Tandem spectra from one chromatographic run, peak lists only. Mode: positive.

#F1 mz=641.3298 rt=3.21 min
183.129 | 100; 286.164 | 50; 120.054 | 44; 330.207 | 24; 211.127 | 24; 245.114 | 14; 217.116 | 14; 184.132 | 14; 538.300 | 13; 70.032 | 12; 425.213 | 12; 433.239 | 10; 453.208 | 10; 181.077 | 9; 287.167 | 9; 189.104 | 8; 209.075 | 8; 86.066 | 7; 539.301 | 7; 331.211 | 7; 229.137 | 6; 136.051 | 6; 356.151 | 6; 328.156 | 5; 129.078 | 5; 426.214 | 5; 121.058 | 4

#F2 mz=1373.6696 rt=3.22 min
934.421 | 100; 440.246 | 95; 1373.672 | 64; 229.138 | 59; 935.427 | 39; 360.183 | 37; 441.250 | 30; 212.086 | 26; 534.219 | 21; 821.335 | 21; 916.413 | 20; 286.165 | 17; 566.299 | 16; 641.329 | 15; 647.305 | 15; 906.428 | 13; 936.425 | 13; 917.415 | 13; 538.301 | 12; 1145.515 | 12; 183.129 | 9; 553.334 | 9; 1086.557 | 9; 718.345 | 9; 244.113 | 9; 361.186 | 9; 211.125 | 8; 564.204 | 8; 326.165 | 8; 1146.524 | 7; 588.302 | 7; 326.195 | 7; 822.338 | 7; 619.277 | 7; 344.176 | 7; 605.259 | 7

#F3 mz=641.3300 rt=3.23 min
183.129 | 100; 120.054 | 49; 286.164 | 46; 211.126 | 27; 330.208 | 21; 70.032 | 18; 245.113 | 16; 184.133 | 14; 217.116 | 14; 538.300 | 12; 425.212 | 11; 433.238 | 11; 209.074 | 10; 181.077 | 9; 453.207 | 9; 287.166 | 9; 189.104 | 9; 86.065 | 8; 328.156 | 7; 129.077 | 6; 331.212 | 6; 229.138 | 6; 539.301 | 6; 121.057 | 6; 356.151 | 6; 136.051 | 5; 263.125 | 4; 360.185 | 4; 155.059 | 4; 212.129 | 4; 426.215 | 4; 110.043 | 4

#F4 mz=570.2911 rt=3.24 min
263.125 | 100; 360.183 | 87; 473.271 | 79; 169.112 | 37; 376.215 | 31; 217.117 | 29; 197.109 | 26; 70.032 | 26; 361.186 | 23; 245.113 | 21; 264.129 | 21; 120.054 | 20; 279.157 | 18; 474.275 | 18; 126.029 | 15; 229.138 | 12; 195.094 | 11; 183.129 | 11; 211.126 | 9; 342.172 | 9; 183.093 | 7; 98.031 | 7; 86.065 | 6; 377.219 | 6; 167.097 | 6; 225.107 | 5; 129.077 | 5; 218.120 | 5; 110.043 | 4; 294.169 | 4

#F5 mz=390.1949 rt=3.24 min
120.054 | 100; 231.097 | 23; 86.065 | 18; 121.058 | 11; 186.072 | 11; 197.109 | 10; 166.065 | 10; 110.043 | 8; 84.014 | 8; 132.077 | 6

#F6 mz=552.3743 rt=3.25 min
439.286 | 100; 183.129 | 83; 211.127 | 68; 342.229 | 39; 440.290 | 30; 70.032 | 27; 326.197 | 26; 229.138 | 24; 86.065 | 23; 120.055 | 19; 308.186 | 16; 126.029 | 15; 245.171 | 13; 129.077 | 12; 184.132 | 12; 195.093 | 11; 343.235 | 9; 212.129 | 9; 110.043 | 9; 136.052 | 8; 98.031 | 7; 155.060 | 7; 116.044 | 6; 197.109 | 6; 199.161 | 6; 552.372 | 5; 217.118 | 5; 441.291 | 5; 84.050 | 5; 169.112 | 4; 167.097 | 4; 327.199 | 4

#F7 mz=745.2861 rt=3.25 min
245.076 | 100; 120.054 | 100; 302.102 | 65; 235.093 | 56; 417.134 | 41; 183.128 | 38; 229.138 | 34; 360.184 | 30; 136.051 | 28; 244.114 | 28; 371.126 | 28; 86.065 | 28; 536.213 | 27; 211.127 | 25; 129.077 | 24; 263.126 | 21; 427.248 | 18; 155.059 | 17; 70.031 | 16; 217.118 | 15; 121.057 | 14; 246.080 | 14; 203.063 | 14; 329.139 | 13; 245.114 | 13; 197.111 | 13; 274.106 | 13; 169.113 | 12; 243.121 | 12; 244.152 | 12; 292.116 | 11; 226.102 | 11; 166.065 | 11; 537.211 | 11; 263.091 | 11; 418.138 | 10

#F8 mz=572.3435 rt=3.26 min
263.125 | 100; 360.183 | 80; 473.271 | 39; 169.112 | 23; 70.032 | 22; 217.117 | 20; 264.128 | 18; 361.185 | 18; 376.215 | 17; 197.109 | 17; 474.275 | 16; 120.054 | 16; 245.113 | 13; 229.138 | 11; 126.029 | 11; 279.158 | 10; 183.129 | 10; 211.126 | 9; 195.093 | 9; 86.065 | 7; 183.092 | 6; 129.077 | 6; 377.218 | 6; 225.108 | 5; 308.150 | 5; 342.174 | 5; 167.097 | 5; 459.217 | 4; 110.044 | 4; 136.051 | 4; 98.031 | 4

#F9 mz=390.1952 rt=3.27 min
120.054 | 100; 86.065 | 26; 110.044 | 25; 231.099 | 17; 84.050 | 14; 129.077 | 14; 186.071 | 13; 84.013 | 12; 70.032 | 11; 197.112 | 10; 121.057 | 9; 103.026 | 7; 235.102 | 7; 166.064 | 7; 156.053 | 6; 130.042 | 6; 132.076 | 5; 136.051 | 5; 183.129 | 5; 229.120 | 5; 207.102 | 4

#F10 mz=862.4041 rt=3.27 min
263.125 | 100; 326.161 | 65; 372.148 | 39; 169.112 | 36; 471.220 | 26; 443.224 | 21; 197.110 | 20; 264.128 | 17; 600.265 | 14; 327.164 | 13; 166.065 | 13; 588.303 | 11; 298.165 | 9; 373.151 | 9; 70.032 | 8; 472.222 | 7; 374.161 | 7; 444.226 | 7; 209.074 | 6; 229.139 | 6; 392.175 | 6; 120.054 | 5; 601.270 | 5; 589.302 | 4; 170.115 | 4; 227.087 | 4; 360.183 | 4

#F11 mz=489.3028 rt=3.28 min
183.129 | 100; 120.054 | 49; 211.126 | 41; 217.117 | 40; 245.113 | 33; 70.032 | 22; 86.066 | 21; 342.229 | 18; 245.171 | 17; 184.132 | 15; 212.129 | 7; 218.121 | 7; 159.069 | 7; 110.043 | 6; 129.077 | 6; 121.058 | 6; 489.302 | 5; 302.138 | 5; 246.116 | 5; 229.138 | 5; 343.232 | 5; 358.205 | 5; 136.051 | 4

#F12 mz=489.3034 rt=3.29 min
183.129 | 100; 120.054 | 62; 217.117 | 40; 211.127 | 38; 70.032 | 32; 245.113 | 32; 86.065 | 21; 342.229 | 18; 184.133 | 14; 245.170 | 13; 218.120 | 8; 121.058 | 8; 129.077 | 8; 212.129 | 7; 159.070 | 7; 246.115 | 6; 110.044 | 6; 343.231 | 6; 170.039 | 6; 229.138 | 5; 489.303 | 5; 358.203 | 5; 130.040 | 4; 132.056 | 4

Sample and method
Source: Paenibacillus
Instrument: impact HD
Time: 48 h
Material: bacterial culture extract
Treatment: coffee extract
Medium: Nutrient Broth
Dataset: Paenibacillus spp with coffee extracts Pilot 1
Tags: Paenibacillus, Coffee
Repository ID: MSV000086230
